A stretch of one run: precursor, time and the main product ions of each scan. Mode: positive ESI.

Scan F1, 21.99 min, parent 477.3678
MAJOR [10-100%]: m/z 89.0556, 91.0521, 250.1801
MINOR [0-10%]: m/z 250.0044

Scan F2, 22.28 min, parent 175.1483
MAJOR [10-100%]: m/z 57.9360, 67.0533, 81.0671, 93.0695

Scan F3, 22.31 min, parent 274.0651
MAJOR [10-100%]: m/z 170.0939, 210.0677, 241.0284, 242.0317, 246.0564, 259.0397, 260.9571, 274.0635
MINOR [0-10%]: m/z 161.0250, 200.0261, 243.8713, 259.9750

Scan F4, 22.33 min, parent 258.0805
MAJOR [10-100%]: m/z 182.0722, 198.0660, 210.0660, 215.0491, 243.0456
MINOR [0-10%]: m/z 58.0622, 64.0228, 78.0327, 143.0596, 155.0627, 181.0560, 188.0355, 197.0550, 209.0600, 214.0352, 216.0298, 242.0388

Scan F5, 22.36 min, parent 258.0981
MAJOR [10-100%]: m/z 61.0104, 182.0720, 198.0666, 209.0542, 210.0657, 215.0529, 243.0466
MINOR [0-10%]: m/z 76.0156, 89.0407, 155.0591, 171.0590, 175.0310, 181.0628, 183.0786, 188.0364, 211.0734, 216.0270, 242.0409

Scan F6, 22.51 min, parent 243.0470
MAJOR [10-100%]: m/z 58.0380, 81.0664, 148.0247, 182.0833, 187.0285, 210.0677, 214.0401, 215.0535, 243.0476
MINOR [0-10%]: m/z 69.0703, 79.0486, 79.0624, 106.0678, 142.0452, 142.0917, 181.0551, 187.2048, 240.0133

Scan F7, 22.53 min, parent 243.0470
MAJOR [10-100%]: m/z 67.0558, 79.0414, 110.1026, 124.1164, 126.1311, 177.1674, 181.0647, 182.0691, 210.0651, 214.0386, 215.0490, 216.0288, 243.0436
MINOR [0-10%]: m/z 80.0602, 120.0879, 167.1093, 172.0616, 187.0212

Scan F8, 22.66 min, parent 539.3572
MAJOR [10-100%]: m/z 69.0320, 125.0986, 147.1143, 250.1844, 280.0414, 281.1662
MINOR [0-10%]: m/z 281.8763, 282.8253

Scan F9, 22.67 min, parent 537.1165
MAJOR [10-100%]: m/z 69.0726, 95.0827, 111.0818, 186.1358, 216.9446, 219.1454, 280.0494
MINOR [0-10%]: m/z 150.1402, 221.1166, 243.7509, 259.0429

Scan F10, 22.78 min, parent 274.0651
MAJOR [10-100%]: m/z 210.0649, 242.0371, 259.0400
MINOR [0-10%]: m/z 103.0418, 144.0616, 181.0577, 182.0687, 226.0559, 227.0741, 229.0217, 240.2686, 244.0424, 259.2494

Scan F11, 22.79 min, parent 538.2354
MAJOR [10-100%]: m/z 224.1686, 280.0482, 281.1683, 440.0566
MINOR [0-10%]: m/z 260.0563

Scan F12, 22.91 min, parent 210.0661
MAJOR [10-100%]: m/z 78.0345, 117.9575, 125.0050, 128.0498, 130.0657, 155.0692, 182.0751, 210.0665
MINOR [0-10%]: m/z 156.8961

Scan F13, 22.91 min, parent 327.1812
MAJOR [10-100%]: m/z 81.0657, 87.0765, 91.0555, 96.0429, 109.0643, 131.0842, 133.1114, 153.0868, 219.1803, 283.0427, 292.1920
MINOR [0-10%]: m/z 85.0621, 123.1233, 127.0348, 167.1030, 240.0776

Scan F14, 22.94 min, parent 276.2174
MAJOR [10-100%]: m/z 55.0566, 57.0305, 57.0663, 59.0520, 67.0524, 81.0739, 91.0504, 109.0979, 133.1006, 156.0656, 157.0803, 167.1083, 181.1167, 182.0767, 185.1147, 212.0801, 223.1676, 244.0516

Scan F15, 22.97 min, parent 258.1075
MAJOR [10-100%]: m/z 61.0110, 182.0702, 198.0650, 210.0657, 215.0525, 243.0470
MINOR [0-10%]: m/z 75.0244, 97.0611, 116.0469, 155.0603, 156.0471, 168.0580, 180.0506, 181.0649, 188.0434, 189.0284, 216.0320, 242.0331

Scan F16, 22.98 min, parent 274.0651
MAJOR [10-100%]: m/z 210.0664, 242.0368, 259.0464
MINOR [0-10%]: m/z 173.0268, 182.0728, 183.0523, 188.0342, 200.0444, 201.0565, 208.1794, 216.0265, 229.1402, 242.2190, 242.9265, 244.0583, 258.0290

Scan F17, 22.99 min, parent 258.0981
MAJOR [10-100%]: m/z 182.0704, 198.0651, 210.0664, 215.0491, 242.0364, 243.0469
MINOR [0-10%]: m/z 61.0100, 95.0811, 107.9951, 123.1150, 128.0444, 181.0642, 185.0642, 187.0323, 188.0416, 193.1526, 196.0436, 211.0665

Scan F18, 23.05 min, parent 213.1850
MAJOR [10-100%]: m/z 67.0546, 71.0879, 97.0581, 123.1064
MINOR [0-10%]: m/z 57.0672, 172.1072, 181.0671

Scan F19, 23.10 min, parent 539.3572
MAJOR [10-100%]: m/z 201.1069, 262.0411, 281.1685
MINOR [0-10%]: m/z 171.0732, 408.9727, 481.0609

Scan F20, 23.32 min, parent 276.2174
MAJOR [10-100%]: m/z 99.0390, 123.0768, 167.1052, 171.0968, 181.1323, 205.1565, 244.0513, 258.0657
MINOR [0-10%]: m/z 95.0820, 168.0652, 182.0649, 185.1078, 188.0421, 196.0473, 210.0617, 210.8775, 232.0692, 235.1702

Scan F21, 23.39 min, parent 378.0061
MAJOR [10-100%]: m/z 96.0886, 116.0408, 121.0127, 313.9966, 332.0094
MINOR [0-10%]: m/z 265.1212, 274.3275, 316.3073, 341.0142, 342.0814

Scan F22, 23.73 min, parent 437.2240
MAJOR [10-100%]: m/z 69.0686, 81.0311, 84.0802, 109.1024

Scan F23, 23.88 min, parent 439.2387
MAJOR [10-100%]: m/z 69.0693, 71.0849, 180.9823
MINOR [0-10%]: m/z 298.0367

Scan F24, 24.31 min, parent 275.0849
MAJOR [10-100%]: m/z 161.0390, 175.0746, 179.0543, 180.0650, 186.7992, 210.0707, 213.0410, 214.0540, 215.0393, 241.9618, 242.0547, 257.0764
MINOR [0-10%]: m/z 172.0599, 209.0676, 211.0926, 230.0581

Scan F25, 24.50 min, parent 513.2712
MAJOR [10-100%]: m/z 83.0829, 111.0815, 114.0188, 119.0810, 158.1031, 164.0742, 171.0768, 179.0960, 232.0654, 259.0499, 261.0340, 343.1662, 495.3565, 509.9701
MINOR [0-10%]: m/z 343.2328, 441.2096

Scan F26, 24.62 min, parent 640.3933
MAJOR [10-100%]: m/z 97.0968, 125.0893, 151.0639, 215.1282, 259.1554, 367.2091, 429.2458
MINOR [0-10%]: m/z 199.1199, 216.1740, 257.2571, 273.1717, 292.2480, 292.2849, 420.1597, 499.2878

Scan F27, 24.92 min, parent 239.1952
MAJOR [10-100%]: m/z 81.0694, 85.0632, 91.0551, 93.0681, 95.0851, 107.0794, 109.0976, 121.0971, 125.0997, 135.1160, 147.1147, 161.1334, 174.1384
MINOR [0-10%]: m/z 111.0753, 113.0925, 119.0889, 163.1440, 203.1763

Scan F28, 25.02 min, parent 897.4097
MAJOR [10-100%]: m/z 85.0255, 98.9843, 109.0290, 127.0353, 163.0569, 173.0203, 261.0405, 335.0696
MINOR [0-10%]: m/z 69.0319, 71.0850, 95.0871, 97.0639, 99.0453, 100.1052, 110.1304, 117.0567, 231.0665, 243.0173

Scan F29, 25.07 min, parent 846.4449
MAJOR [10-100%]: m/z 57.0330, 69.0330, 119.0849, 135.0776
MINOR [0-10%]: m/z 61.0279, 85.0313, 101.0615, 111.0446, 118.0686, 129.0528, 133.0622, 157.0972

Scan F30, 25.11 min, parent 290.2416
MAJOR [10-100%]: m/z 69.0693, 81.0667, 83.0895, 95.0886, 119.0820, 121.0995, 123.1125, 128.1070, 129.0506, 133.0992, 149.1311, 155.1064, 161.1246, 193.1611, 202.0970, 237.1813, 243.0595, 247.9849

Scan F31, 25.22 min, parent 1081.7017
MAJOR [10-100%]: m/z 86.0947, 112.1150, 157.1298, 185.1339, 199.1876, 211.1432, 225.1959, 241.1323, 254.1321, 298.2184, 311.1579, 314.1459, 324.2313, 382.2141, 469.2800, 540.3458, 625.4356, 653.3830

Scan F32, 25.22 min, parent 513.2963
MAJOR [10-100%]: m/z 86.0623, 109.0964, 133.0634, 135.0761, 147.1178, 153.0587, 171.1170, 195.0809, 197.1091, 205.1024, 253.2041, 263.1873, 277.2043, 279.1646, 284.1128, 284.1422, 305.1751, 400.1972

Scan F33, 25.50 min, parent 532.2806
MAJOR [10-100%]: m/z 119.0857, 120.0889, 133.0641
MINOR [0-10%]: m/z 69.0338, 83.0496, 85.0275, 91.0538, 99.0446, 103.0519, 105.0696, 107.0844, 111.0457, 117.0668, 129.0577, 134.0645, 135.0797, 159.1085, 263.1237

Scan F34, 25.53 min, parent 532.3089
MAJOR [10-100%]: m/z 119.0854, 120.0902, 133.0634
MINOR [0-10%]: m/z 55.0558, 65.0384, 77.0388, 79.0532, 81.0338, 83.0486, 85.0270, 91.0531, 105.0678, 107.0819, 111.0470, 129.0552, 134.0661, 135.0759, 157.0993

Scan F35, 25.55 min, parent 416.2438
MAJOR [10-100%]: m/z 91.0542, 107.0851, 119.0850, 120.0896, 135.0805
MINOR [0-10%]: m/z 57.0314, 58.0383, 65.0381, 69.0359, 83.0470, 85.0276, 99.0432, 108.0887, 112.0447, 115.0496, 129.0546, 133.0682, 136.0853

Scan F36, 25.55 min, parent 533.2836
MAJOR [10-100%]: m/z 119.0852, 120.0894, 133.0612
MINOR [0-10%]: m/z 69.0323, 91.0542, 92.0577, 99.0473, 103.0502, 104.0581, 108.0905, 111.0454, 121.0896, 136.0858, 137.0864, 146.1026, 156.0917, 178.0905, 263.1237

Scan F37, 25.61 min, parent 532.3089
MAJOR [10-100%]: m/z 119.0856, 120.0883, 133.0644
MINOR [0-10%]: m/z 69.0340, 77.0380, 83.0501, 84.0522, 85.0274, 91.0526, 92.0571, 103.0532, 105.0673, 107.0842, 111.0411, 117.0691, 134.0657, 135.0795, 136.0818

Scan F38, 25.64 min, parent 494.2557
MAJOR [10-100%]: m/z 80.0489, 119.0858, 135.0761
MINOR [0-10%]: m/z 53.0372, 69.0341, 78.0346, 80.1074, 89.0546, 101.0572, 107.0474, 128.1064, 189.1551, 230.0771

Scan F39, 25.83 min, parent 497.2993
MAJOR [10-100%]: m/z 83.0470, 97.0773, 122.0610, 123.0417, 139.0830, 140.0659, 157.0946, 165.0597, 185.0942, 193.0957, 194.0790, 213.1580, 219.1102, 227.1721, 295.1966, 349.2147, 393.2589, 451.3412

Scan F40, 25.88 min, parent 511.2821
MAJOR [10-100%]: m/z 100.0386, 105.0354, 121.0997, 126.0251, 147.0728, 182.0750, 201.0485, 205.0997, 208.0651, 211.0712, 243.1905, 253.1559, 255.1799, 269.1828, 293.1351, 297.1241, 392.2228, 437.2365

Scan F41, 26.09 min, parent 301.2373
MAJOR [10-100%]: m/z 57.0323, 67.0536, 109.0118, 117.0522, 117.0886, 205.1123, 216.1183, 240.2373

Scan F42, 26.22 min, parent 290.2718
MAJOR [10-100%]: m/z 71.0810, 72.0915, 86.0562, 242.2470, 244.0570, 275.0070, 290.2719
MINOR [0-10%]: m/z 57.0710, 85.0923, 106.0847, 243.0655, 243.2905

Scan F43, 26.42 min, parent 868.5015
MAJOR [10-100%]: m/z 56.0472, 95.0838, 313.2784, 477.2758
MINOR [0-10%]: m/z 71.0838, 83.0842, 123.1151, 282.2694, 320.2413, 683.3132, 732.4268

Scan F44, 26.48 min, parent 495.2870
MAJOR [10-100%]: m/z 91.0519, 107.0481, 120.0784, 136.0385, 139.0835, 147.1150, 152.0756, 159.1136, 164.0704, 177.1257, 181.1022, 184.0754, 213.1658, 255.1565, 269.1856, 284.1278, 295.1605, 478.2708

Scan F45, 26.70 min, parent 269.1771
MAJOR [10-100%]: m/z 57.0703, 81.0682, 84.0868, 95.0822, 99.0737, 123.1134, 133.0597, 219.2085, 223.2114, 225.1600
MINOR [0-10%]: m/z 71.0879, 105.0323, 124.0511

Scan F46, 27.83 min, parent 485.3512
MAJOR [10-100%]: m/z 67.0502, 107.0792, 109.0998, 123.0796, 127.1037, 133.1043, 147.1157, 485.3580
MINOR [0-10%]: m/z 121.0982, 134.9861

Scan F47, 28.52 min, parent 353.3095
MAJOR [10-100%]: m/z 55.0581, 71.0835, 79.0515, 81.0681, 83.0540, 91.0541, 95.0833, 96.0880, 109.0984, 110.1027, 119.9973, 151.1487, 153.1186, 187.1518, 213.1907
MINOR [0-10%]: m/z 97.0966, 121.1013, 289.2935

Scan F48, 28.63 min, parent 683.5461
MAJOR [10-100%]: m/z 57.0678, 307.0007, 313.1167, 353.2797, 525.1815
MINOR [0-10%]: m/z 353.9968, 469.0946, 513.3611

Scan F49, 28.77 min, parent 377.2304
MAJOR [10-100%]: m/z 57.0703, 100.0796, 156.1333
MINOR [0-10%]: m/z 57.3133, 57.3438, 100.3598

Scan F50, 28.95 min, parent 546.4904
MAJOR [10-100%]: m/z 60.0441, 95.0834, 123.1139, 191.1727, 261.2659, 304.2656, 322.2721, 528.4834, 546.4979
MINOR [0-10%]: m/z 95.0517, 119.0812, 201.1599, 203.1761, 237.1886, 274.2411, 530.2128, 530.5952, 542.0588

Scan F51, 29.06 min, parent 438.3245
MAJOR [10-100%]: m/z 57.0345, 71.0826, 91.0511, 111.1141, 193.0829, 285.2330
MINOR [0-10%]: m/z 286.3149

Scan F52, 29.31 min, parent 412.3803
MAJOR [10-100%]: m/z 62.0617, 255.2399, 256.2166, 285.8504, 312.2862
MINOR [0-10%]: m/z 55.0592, 255.2959, 285.7912

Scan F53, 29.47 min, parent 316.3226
MAJOR [10-100%]: m/z 57.0690, 88.0755, 95.0805, 106.0814

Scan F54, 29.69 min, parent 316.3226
MAJOR [10-100%]: m/z 70.0650, 102.0880, 227.0802, 314.2954

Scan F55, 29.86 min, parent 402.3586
MAJOR [10-100%]: m/z 81.6909, 81.7454, 283.2618
MINOR [0-10%]: m/z 81.8028, 283.5865, 284.4459, 285.0187, 285.6777

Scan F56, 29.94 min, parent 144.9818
MAJOR [10-100%]: m/z 62.9302, 103.9537, 131.9583
MINOR [0-10%]: m/z 104.3617

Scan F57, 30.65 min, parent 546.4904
MAJOR [10-100%]: m/z 149.1338, 163.1410, 201.1603, 510.4580, 546.4875
MINOR [0-10%]: m/z 246.0800, 345.3109, 528.8732, 539.6147

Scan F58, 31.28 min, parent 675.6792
MAJOR [10-100%]: m/z 85.0672, 97.0623, 107.0833, 109.1004, 251.2318, 321.3059, 338.3380
MINOR [0-10%]: m/z 57.0672

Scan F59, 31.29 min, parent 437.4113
MAJOR [10-100%]: m/z 100.0726, 248.9262
MINOR [0-10%]: m/z 100.3503, 102.0120

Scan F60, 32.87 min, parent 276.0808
MAJOR [10-100%]: m/z 187.0471, 229.0875, 244.0429, 258.0602, 276.0844

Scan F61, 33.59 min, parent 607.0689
MAJOR [10-100%]: m/z 313.9941, 332.0067
MINOR [0-10%]: m/z 271.9940, 301.8184, 319.8900, 547.1006

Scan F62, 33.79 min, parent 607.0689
MAJOR [10-100%]: m/z 243.0366, 258.0695, 286.9832, 313.2878, 313.9903, 314.9642, 317.0193, 319.0022, 330.9879, 331.9991, 446.8372, 547.0685
MINOR [0-10%]: m/z 224.9904, 273.9633, 302.0022, 319.9105, 319.9936, 331.8219

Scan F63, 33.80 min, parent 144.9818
MAJOR [10-100%]: m/z 62.9285, 103.9558
MINOR [0-10%]: m/z 99.0440, 101.0216

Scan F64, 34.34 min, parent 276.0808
MAJOR [10-100%]: m/z 187.0868, 189.0341, 193.9528, 201.0409, 212.0808, 212.1035, 213.9932, 216.0249, 231.0479, 242.0445, 243.0422, 243.7652, 244.0502, 244.2134
MINOR [0-10%]: m/z 246.8625

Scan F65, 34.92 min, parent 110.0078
MAJOR [10-100%]: m/z 68.9909, 83.0142, 100.9495
MINOR [0-10%]: m/z 71.0563

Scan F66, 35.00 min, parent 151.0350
MAJOR [10-100%]: m/z 59.9269, 66.0157, 91.0484, 92.9016, 100.9576, 101.0491, 110.0093
MINOR [0-10%]: m/z 81.9334

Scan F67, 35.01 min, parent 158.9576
MAJOR [10-100%]: m/z 71.9312, 72.9359, 89.9422, 97.9675, 98.9604, 112.9497, 113.9656, 125.9747, 139.9872, 141.9578

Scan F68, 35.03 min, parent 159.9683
MAJOR [10-100%]: m/z 56.9430, 97.9689, 100.9309
MINOR [0-10%]: m/z 95.9567, 98.0972, 99.9645, 113.9646, 141.9510

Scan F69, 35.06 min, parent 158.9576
MAJOR [10-100%]: m/z 55.9333, 57.9356, 72.9330, 81.9391, 96.9629, 97.9702, 98.9618, 112.9656, 113.9643, 117.9317, 128.9505
MINOR [0-10%]: m/z 95.9695

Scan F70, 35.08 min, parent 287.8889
MAJOR [10-100%]: m/z 84.0396, 156.1327, 172.8635
MINOR [0-10%]: m/z 172.9334

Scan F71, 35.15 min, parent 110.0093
MAJOR [10-100%]: m/z 61.0070, 68.9905, 69.0536, 70.9883, 81.9347
MINOR [0-10%]: m/z 81.0683

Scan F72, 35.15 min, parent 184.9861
MAJOR [10-100%]: m/z 79.0525, 84.9592, 139.9902
MINOR [0-10%]: m/z 95.9803, 98.9607

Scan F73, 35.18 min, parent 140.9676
MAJOR [10-100%]: m/z 72.9384, 81.9367, 100.0735, 100.9297
MINOR [0-10%]: m/z 72.0810, 97.9665, 102.0388, 108.9556, 113.9621, 122.9599

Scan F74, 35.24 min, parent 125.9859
MAJOR [10-100%]: m/z 66.9299, 84.9599, 97.9355
MINOR [0-10%]: m/z 81.9377, 85.0361, 85.9458

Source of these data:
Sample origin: Nocardia sp.
Instrument: 6530A Q-TOF LC/MS
Latitude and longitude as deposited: 26.59 N, 102.03 W
Strain: CC227C
Data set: Mexican Actinobacterial Isolates
MassIVE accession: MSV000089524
